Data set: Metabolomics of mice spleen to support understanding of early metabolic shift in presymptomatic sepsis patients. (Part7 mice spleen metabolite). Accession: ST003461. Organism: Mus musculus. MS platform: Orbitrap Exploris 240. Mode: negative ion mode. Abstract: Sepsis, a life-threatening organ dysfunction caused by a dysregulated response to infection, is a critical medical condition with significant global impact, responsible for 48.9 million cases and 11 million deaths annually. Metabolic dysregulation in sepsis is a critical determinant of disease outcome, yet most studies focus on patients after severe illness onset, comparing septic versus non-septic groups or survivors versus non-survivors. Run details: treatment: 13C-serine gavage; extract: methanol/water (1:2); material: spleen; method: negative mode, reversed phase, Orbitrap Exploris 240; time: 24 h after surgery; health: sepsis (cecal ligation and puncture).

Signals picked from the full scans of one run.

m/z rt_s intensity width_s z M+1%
100.934 7 7.6e5 7 - -
125.873 9 1.1e6 11 - -
211.918 9 6.5e5 12 1 4
137.899 9 5.5e5 23 - -
231.932 13 6.9e5 54 - -
187.942 13 5.6e5 54 - -
146.939 14 2.6e6 13 1 2
190.928 14 1.4e6 13 1 3
102.949 14 8.4e5 8 - -
336.859 14 6.5e5 10 1 12
132.868 17 1.8e6 23 - -
134.865 17 1.6e6 23 - -
155.874 17 7.3e5 28 - -
136.863 17 5.8e5 23 - -
102.949 19 5.6e5 12 - -
145.931 37 1.9e6 22 - -
215.868 47 1.9e6 39 - -
125.873 47 1.7e6 32 1 2
217.866 47 1.2e6 39 1 2
235.926 54 3.3e6 56 1 5
145.931 54 2.9e6 14 - -
135.902 54 2.2e6 45 1 3
197.902 54 6.9e5 44 - -
198.936 55 1.2e6 8 - -
225.897 57 2.4e6 40 1 4
178.978 57 3.4e6 8 1 3
206.973 57 2.7e6 8 1 5
155.874 57 6.7e5 7 - -
158.978 61 5.1e6 3 1 12
174.956 61 4.8e6 3 1 3
145.931 61 2.8e6 6 1 2
272.959 61 2.4e6 3 1 27
130.984 61 2.2e6 3 1 2
207.931 61 1.3e6 41 - -
146.961 61 9.9e5 3 - -
288.936 61 9.4e5 3 1 15
304.908 61 8.1e5 4 1 18
114.989 61 6.7e5 3 1 13
145.098 64 1.2e6 3 - -
96.970 65 1.4e7 3 - -
112.986 65 1.1e7 3 1 2
128.960 65 6.5e6 3 1 3
164.957 65 2.4e6 3 - -
286.874 65 2.1e6 3 - -
180.931 65 1.9e6 3 - -
280.908 65 1.9e6 3 - -
370.836 65 1.2e6 3 - -
302.848 65 9.0e5 2 - -
180.973 65 7.0e5 6 - -
229.060 65 6.4e5 3 - -
78.959 65 3.1e6 6 - -
140.012 66 4.6e6 3 1 3
259.022 66 4.0e6 4 1 9
197.808 67 5.6e7 2 1 2
195.811 67 4.6e7 2 - -
160.842 67 1.4e7 3 1 3
201.802 67 5.3e6 2 - -
164.836 67 4.9e6 3 1 2
193.816 67 2.4e6 2 - -
132.868 67 1.8e6 6 - -
134.865 67 1.4e6 5 - -
202.079 67 1.3e6 4 1 12
196.811 67 9.2e5 2 - -
158.847 67 8.7e5 3 - -
216.135 67 8.1e5 3 1 6
136.863 67 7.4e5 5 - -
132.030 67 9.7e6 3 1 4
225.062 67 1.1e6 3 1 8
286.978 67 9.5e5 2 - -
207.837 67 9.4e5 3 - -
205.840 67 8.4e5 3 - -
271.004 67 6.4e5 2 - -
384.037 67 5.6e5 2 - -
124.007 68 3.1e7 3 1 3
154.062 68 2.3e6 3 1 9
249.022 68 1.9e6 3 - -
131.046 68 1.8e6 5 1 5
191.020 68 1.7e6 5 1 8
110.985 68 1.7e6 2 - -
147.030 68 8.2e5 4 - -
168.043 69 1.9e6 3 - -
228.064 69 1.8e6 3 - -
191.067 69 8.7e5 3 1 8
307.073 69 5.7e5 3 - -
231.932 69 1.7e7 5 - -
187.942 69 1.5e7 5 - -
232.931 69 1.8e6 5 1 18
188.942 69 1.5e6 4 1 13
214.049 69 1.4e6 3 1 5
157.931 69 8.6e5 5 - -
229.937 69 8.6e5 5 - -
185.947 69 7.4e5 5 - -
143.952 69 6.8e5 7 - -
218.078 70 1.9e6 3 1 12
161.057 70 1.6e6 3 - -
201.052 70 1.2e6 3 - -
241.094 70 1.2e6 3 1 12
196.029 70 7.1e5 3 - -
324.094 71 1.9e6 3 1 12
274.141 71 1.6e6 3 1 12
175.073 71 1.7e7 3 1 7
145.062 71 5.4e6 3 1 5
118.051 71 3.9e6 3 1 5
195.051 71 2.2e6 5 1 10
225.100 71 1.7e6 3 1 9
74.025 71 8.1e5 3 - -
173.104 72 8.1e6 3 1 7
219.062 72 6.4e6 3 1 8
131.083 72 2.2e6 2 1 6
202.084 72 1.1e6 3 1 11
68.996 72 7.8e5 5 - -
245.043 73 3.7e6 3 1 7
189.052 73 3.3e6 3 1 7
302.101 73 1.5e6 3 1 12
165.041 73 1.4e6 3 1 5
242.080 73 7.4e5 3 1 9
171.041 73 7.3e5 3 - -
147.049 73 1.2e6 3 1 10
246.073 73 7.9e5 3 1 8
102.056 73 7.2e5 3 - -
205.083 74 4.7e6 3 1 10
300.040 74 1.6e6 3 1 8
367.105 74 8.5e5 4 1 20
135.030 74 6.7e5 5 - -
215.033 75 2.9e6 5 1 10
126.905 75 1.7e6 3 - -
232.094 75 1.4e6 4 1 9
247.057 75 7.7e5 3 - -
333.178 75 7.7e5 3 1 15
229.047 75 6.1e5 3 1 12
112.986 76 3.7e6 13 - -
179.056 76 9.7e5 6 1 9
89.024 76 7.2e5 9 1 4
209.067 76 6.3e5 3 1 11
203.067 77 4.3e6 3 1 7
323.060 77 7.9e5 4 1 12
293.049 77 7.4e5 4 1 10
160.842 78 1.0e6 3 1 2
272.054 78 5.4e5 3 1 10
244.142 79 1.0e6 3 1 10
185.022 80 6.2e6 3 1 4
256.060 80 5.7e6 3 1 12
334.076 80 2.4e6 3 1 14
406.112 80 2.0e6 3 1 15
216.099 80 1.9e6 3 1 8
175.073 80 1.7e6 3 1 6
233.078 80 1.4e6 3 1 8
145.062 80 8.9e5 3 1 6
283.079 80 8.1e5 3 1 9
309.887 81 5.8e5 3 - -
301.163 81 6.6e5 3 1 11
262.105 81 5.5e5 3 1 10
68.996 82 1.0e6 17 - -
300.040 83 2.0e6 3 1 9
132.868 83 6.1e5 9 - -
189.088 83 1.5e6 3 1 8
273.121 83 5.5e5 3 1 11
246.110 84 8.4e5 3 1 9
261.073 85 1.7e6 3 1 11
233.078 86 2.3e6 3 1 10
235.040 86 9.9e5 3 1 7
287.052 87 1.4e6 3 1 12
185.057 87 7.5e5 3 1 8
159.078 87 5.7e6 3 1 6
302.147 87 1.7e6 3 1 12
219.099 87 1.6e6 3 1 9
203.067 87 1.5e6 3 1 8
380.168 88 1.8e6 2 1 18
256.060 88 1.7e6 3 1 11
334.076 88 1.6e6 3 1 14
178.978 90 7.9e5 4 1 3
206.973 90 7.2e5 4 1 5
225.897 91 1.2e6 4 - -
215.869 91 9.8e5 2 - -
125.873 91 8.9e5 3 - -
135.902 91 8.6e5 4 - -
217.866 91 6.4e5 2 - -
127.870 91 5.6e5 2 - -
247.094 93 6.4e6 2 1 11
231.932 93 3.0e6 3 - -
425.081 93 2.7e6 2 - -
187.942 93 2.3e6 3 - -
261.073 93 2.2e6 3 - -
274.105 93 1.9e6 3 1 13
189.088 93 1.9e6 3 - -
243.062 93 1.8e6 2 - -
244.167 93 1.5e6 2 1 11
199.072 93 1.3e6 2 - -
159.078 93 1.2e6 3 - -
88.040 93 1.2e6 3 - -
203.067 93 1.2e6 3 1 8
216.099 93 1.1e6 3 1 12
383.077 93 1.0e6 2 - -
202.079 93 7.8e5 3 1 17
191.050 93 7.6e5 2 - -
229.083 93 6.5e5 2 - -
233.078 93 6.0e5 3 - -
219.099 93 5.7e5 3 - -
185.057 93 5.7e5 3 - -
226.996 94 1.1e7 3 1 7
